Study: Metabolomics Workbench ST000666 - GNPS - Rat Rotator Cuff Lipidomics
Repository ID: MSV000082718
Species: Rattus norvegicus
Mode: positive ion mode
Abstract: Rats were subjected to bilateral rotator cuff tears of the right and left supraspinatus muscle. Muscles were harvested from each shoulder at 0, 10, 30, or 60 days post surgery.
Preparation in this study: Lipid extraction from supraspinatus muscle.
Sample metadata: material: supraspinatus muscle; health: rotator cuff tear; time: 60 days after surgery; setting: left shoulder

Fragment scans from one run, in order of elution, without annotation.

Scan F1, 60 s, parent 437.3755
# dominant
163.0753 343.1539 437.3729
# intermediate
384.3267 385.3106 402.3349 403.3205 420.3464
# minor
367.3006 419.3651

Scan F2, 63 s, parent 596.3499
# dominant
184.0727 372.3109 596.3531
# minor
313.2391 372.2499

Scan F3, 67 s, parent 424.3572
# dominant
274.2740 398.3278 416.3362
# intermediate
59.0631 424.3583
# minor
239.1500 256.2563 339.2445 407.3252 416.2136

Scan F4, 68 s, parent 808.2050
# dominant
614.1802 616.1747 656.1658 698.1760 808.2078
# intermediate
521.1374 557.1611
# minor
594.1712 619.1826 638.1544

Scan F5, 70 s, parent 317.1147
# dominant
149.0230 274.9756 317.1140
# intermediate
205.0868 256.9627 279.1577 282.2514 292.9870
# minor
264.2417 279.0919

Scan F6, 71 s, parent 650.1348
# dominant
568.3398 650.1385
# intermediate
184.0726
# minor
544.3394 550.3325 591.1214 614.1543

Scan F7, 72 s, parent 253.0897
# dominant
59.0634 116.9680 195.0357
# minor
237.0824 253.0894

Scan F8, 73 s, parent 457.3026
# dominant
59.0640 195.0355 299.1617 371.0544 399.2480 399.3275
# intermediate
199.0728 399.2835 457.2979
# minor
389.0617

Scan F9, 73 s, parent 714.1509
# dominant
385.2725 520.3384 526.2925
# intermediate
672.1393 714.1426
# minor
184.0727 616.1790 654.1327

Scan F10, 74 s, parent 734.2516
# dominant
385.2704 616.1744
# intermediate
520.3377 526.2906 672.1339 674.2269 714.1452
# minor
734.2451

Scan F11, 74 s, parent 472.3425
# dominant
442.3539 448.3426
# intermediate
472.3408

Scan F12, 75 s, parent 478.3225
# dominant
448.3419 478.3197
# intermediate
337.2728 442.3539 472.3407
# minor
434.2560

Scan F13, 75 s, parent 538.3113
# dominant
361.2741 478.3213 502.2925
# intermediate
448.3409
# minor
203.1796 330.2815 337.2712 364.2606 434.2568 538.3148

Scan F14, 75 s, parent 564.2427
# dominant
361.2718 478.3197 502.2908 503.1857 558.2951 564.2464
# intermediate
337.2766 367.1929 499.2201 538.3162

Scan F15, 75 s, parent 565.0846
# dominant
371.0534 503.1880 558.2960
# intermediate
195.0350 329.0099 361.2755 478.3195 502.2911
# minor
364.2675 367.1892

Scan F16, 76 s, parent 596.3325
# dominant
184.0726 566.3211 596.3348
# intermediate
371.0528 507.2469
# minor
195.0358 361.2740 372.0570 503.1882 558.2939

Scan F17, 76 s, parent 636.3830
# dominant
184.0729 596.3333
# intermediate
566.3196 636.3848
# minor
371.0506 503.1858 507.2429

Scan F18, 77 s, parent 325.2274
# dominant
176.1052 230.2469 325.2276
# minor
59.0655 133.0884 165.0771 212.2327 307.2631

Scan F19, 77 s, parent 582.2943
# dominant
424.3416 582.2925
# intermediate
428.3820 523.2178
# minor
230.2478 405.0111 428.0376

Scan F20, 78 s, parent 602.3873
# dominant
424.3401 544.3387 582.2924
# intermediate
184.0728 428.3855 523.2208
# minor
104.1065 428.3392 526.3209 602.3904

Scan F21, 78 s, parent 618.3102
# dominant
544.3384 559.1686 618.3080
# intermediate
184.0723 558.2859 582.2914 602.3296
# minor
424.3396 502.2588 558.1700

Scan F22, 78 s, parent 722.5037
# dominant
618.1818 722.5049
# intermediate
559.1656 618.3127
# minor
184.0731 544.3358 558.2880 618.3771 705.4725

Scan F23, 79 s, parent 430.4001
# dominant
59.0634 430.3972
# minor
85.0289 184.0729 372.0529

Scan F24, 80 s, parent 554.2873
# dominant
413.2680 544.3383 554.2867
# intermediate
184.0728
# minor
526.3292

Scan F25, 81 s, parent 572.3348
# dominant
184.0728 413.2679 554.2859 572.3334
# intermediate
544.3389

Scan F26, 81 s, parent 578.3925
# dominant
184.0732 520.3386 572.3322
# intermediate
413.2685
# minor
502.3322 544.3403 554.2859 578.3885

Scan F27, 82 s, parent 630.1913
# dominant
570.3528 630.1906
# intermediate
184.0726 542.3198
# minor
483.2480 520.3361 557.1603 570.4431 571.1790 572.3320

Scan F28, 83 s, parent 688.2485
# dominant
618.1803 630.1909 634.4506 678.4779
# intermediate
617.1862 661.4493 688.2419
# minor
559.1684 617.4254 678.3851

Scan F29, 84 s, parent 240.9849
# dominant
98.9758 140.0017
# intermediate
158.9960 159.0330
# minor
54.9890 71.9540 158.0122 177.0099 180.9759 181.0238

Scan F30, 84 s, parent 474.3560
# dominant
435.3686 452.3267 474.3556
# intermediate
177.0447 198.9873 239.1460 241.1352 258.9958 452.2337 452.3951

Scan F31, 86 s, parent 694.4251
# dominant
184.0735 590.4268 666.4308 694.4264
# intermediate
573.4018
# minor
291.2298 530.2825 579.5377 616.1744 649.3920

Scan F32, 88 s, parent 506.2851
# dominant
184.0725 496.3379
# intermediate
365.2700
# minor
478.3271 506.2859

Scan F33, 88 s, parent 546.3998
# dominant
529.3720 546.3975
# intermediate
184.0729 496.3394
# minor
177.1120 247.2060 291.2312 365.2682 403.2313 506.2840

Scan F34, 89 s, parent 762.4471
# dominant
529.3722 546.3553 546.3986 762.4515
# intermediate
184.0731 726.4280
# minor
247.2081 291.2307 403.2294 744.4464

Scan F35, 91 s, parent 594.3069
# dominant
518.3191 534.2931 594.3079
# intermediate
184.0737 313.2753 459.2475 475.2168 485.3473 502.3755
# minor
400.3365

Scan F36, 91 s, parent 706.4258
# dominant
184.0725 518.3204 594.3098 706.4318
# intermediate
475.2187 534.2946 594.3807 688.4030
# minor
485.3496 502.3753

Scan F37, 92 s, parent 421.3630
# dominant
59.0625 403.2723 421.3632
# intermediate
275.0109 278.1392 293.0246 326.0471 338.9738 361.1876 404.2577

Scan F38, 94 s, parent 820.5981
# dominant
650.4025
# intermediate
184.0730 650.1359 820.5992
# minor
415.2829

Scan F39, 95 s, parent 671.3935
# dominant
600.4685
# intermediate
518.3181 583.4434 600.3172
# minor
184.0723 397.2918 415.2529 459.2454 630.1971

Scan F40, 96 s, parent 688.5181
# dominant
688.5196
# intermediate
600.4708 630.1895 671.4013 671.4962
# minor
177.1113 184.0727 459.2548 583.4385 600.3131

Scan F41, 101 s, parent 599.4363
# dominant
594.3066 594.3740
# intermediate
184.0724 599.4354
# minor
419.1866 478.2589 534.2852

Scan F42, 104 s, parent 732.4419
# dominant
539.4160 556.4421 614.1796 732.4415
# intermediate
184.0727 498.3444
# minor
415.2889 556.3026 672.2302 714.4259

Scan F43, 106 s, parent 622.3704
# dominant
184.0731 622.3740
# intermediate
495.3909 512.4160
# minor
313.2761 454.2945 481.3477 512.3626

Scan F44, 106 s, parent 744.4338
# dominant
622.3698 744.4406
# intermediate
184.0725
# minor
512.4155

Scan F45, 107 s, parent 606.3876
# dominant
184.0724 451.3628 468.3894
# intermediate
283.1750
# minor
217.0161 257.2459 412.0450 430.0445 465.3233 588.0479

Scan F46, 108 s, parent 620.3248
# dominant
184.0726 608.3898 620.3191
# intermediate
560.3009 606.3778 608.3235
# minor
479.3293 504.2791

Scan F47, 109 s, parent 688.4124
# dominant
620.3890 688.4147
# intermediate
184.0729 570.1671 620.3238
# minor
560.2975 608.3871 620.1905

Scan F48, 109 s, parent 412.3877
# dominant
59.0624
# intermediate
149.0230
# minor
184.0757 217.0196 218.0226 232.9755 352.0469 393.2234 410.2320 410.3534

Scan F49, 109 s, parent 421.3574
# dominant
217.0175 218.0176 412.3878 421.3542
# intermediate
59.0644 184.0735 320.1923 412.3279
# minor
149.0231 275.0040

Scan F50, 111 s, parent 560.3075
# dominant
522.3541
# intermediate
389.3062 504.3438 530.3209 560.3085
# minor
184.0730 501.2458 530.3713

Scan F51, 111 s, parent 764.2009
# dominant
522.3535 560.3130 570.1705 764.1993
# intermediate
389.3061 530.3239
# minor
501.2490 504.3378 560.1783 560.2477

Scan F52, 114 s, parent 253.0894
# dominant
59.0635 116.9682 195.0357
# minor
217.0180 253.0884

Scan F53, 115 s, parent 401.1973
# dominant
195.0354 363.3121 399.3096 401.1940
# intermediate
199.0728 319.1982 320.1965 399.2490
# minor
336.3208 380.3475

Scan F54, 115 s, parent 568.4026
# dominant
510.3545
# intermediate
184.0726 481.3463
# minor
492.3435 568.4072

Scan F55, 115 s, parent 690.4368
# dominant
510.3546
# intermediate
184.0726 690.4288
# minor
481.3486 492.3454 568.4092 630.3047

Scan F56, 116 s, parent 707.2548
# dominant
510.3537 690.4344
# intermediate
184.0722 630.3007
# minor
427.0117 445.0215 630.1813 632.1658 632.4070 707.2531

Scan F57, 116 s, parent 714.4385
# dominant
184.0726 445.0204 510.3551 672.1317 690.4340 707.2523 707.4716 714.4338
# intermediate
616.1702 654.1345

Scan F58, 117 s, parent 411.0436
# dominant
217.0177 409.3316
# intermediate
151.0744 165.0902 177.0919 191.1075 293.2095 307.2327 391.3186
# minor
279.1931

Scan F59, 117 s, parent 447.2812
# dominant
217.0157 409.3353 414.3582 447.2819
# intermediate
195.0367 253.0914 389.0678 411.0437 411.3727
# minor
184.0731

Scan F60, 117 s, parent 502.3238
# dominant
195.0348 409.3319 414.3622 447.2823 502.3215
# intermediate
217.0182 414.3956 441.9650 443.2490 465.2954
